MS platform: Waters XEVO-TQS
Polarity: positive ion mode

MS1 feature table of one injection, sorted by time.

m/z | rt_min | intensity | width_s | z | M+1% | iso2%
578.132 | 4.64 | 1.2e7 | 19 | - | - | -
622.234 | 4.64 | 1.1e7 | 16 | - | - | -
578.196 | 4.64 | 1.0e7 | 19 | - | - | -
665.952 | 4.64 | 9.5e6 | 16 | - | - | -
577.812 | 4.64 | 9.4e6 | 19 | - | - | -
622.170 | 4.64 | 9.1e6 | 16 | - | - | -
710.246 | 4.64 | 8.9e6 | 16 | - | - | -
490.245 | 4.64 | 8.7e6 | 19 | - | - | -
621.786 | 4.64 | 8.4e6 | 16 | - | - | -
489.733 | 4.64 | 8.3e6 | 13 | - | - | -
578.452 | 4.64 | 7.6e6 | 16 | - | - | -
489.989 | 4.64 | 7.5e6 | 19 | - | - | -
709.990 | 4.64 | 7.5e6 | 19 | - | - | -
758.763 | 4.64 | 7.4e6 | 41 | - | - | -
798.383 | 4.64 | 7.0e6 | 16 | - | - | -
754.282 | 4.64 | 6.7e6 | 16 | - | - | -
179.190 | 4.64 | 6.3e6 | 19 | - | - | -
758.699 | 4.64 | 6.0e6 | 19 | - | - | -
227.142 | 5.11 | 1.6e7 | 13 | - | - | -
344.998 | 5.17 | 1.4e7 | 16 | - | - | -
513.737 | 5.17 | 1.4e7 | 127 | - | - | -
344.806 | 5.17 | 1.1e7 | 13 | - | - | -
359.594 | 5.22 | 1.1e7 | 171 | - | - | -
516.618 | 5.22 | 9.4e6 | 101 | - | - | -
263.056 | 5.22 | 8.8e6 | 22 | - | - | -
262.864 | 5.22 | 8.7e6 | 25 | - | - | -
262.672 | 5.27 | 9.1e6 | 19 | - | - | -
262.736 | 5.27 | 8.0e6 | 13 | - | - | -
494.982 | 5.33 | 7.2e6 | 19 | - | - | -
180.855 | 5.38 | 1.2e7 | 92 | - | - | -
178.934 | 5.38 | 1.1e7 | 82 | - | - | -
179.254 | 5.38 | 9.4e6 | 60 | - | - | -
178.678 | 5.38 | 7.7e6 | 35 | - | - | -
759.531 | 5.38 | 7.0e6 | 19 | - | - | -
181.047 | 5.43 | 1.2e7 | 95 | - | - | -
181.175 | 5.43 | 1.2e7 | 89 | - | - | -
180.791 | 5.43 | 1.1e7 | 89 | - | - | -
180.727 | 5.43 | 1.1e7 | 85 | - | - | -
179.190 | 5.43 | 1.0e7 | 60 | - | - | -
179.062 | 5.43 | 9.6e6 | 79 | - | - | -
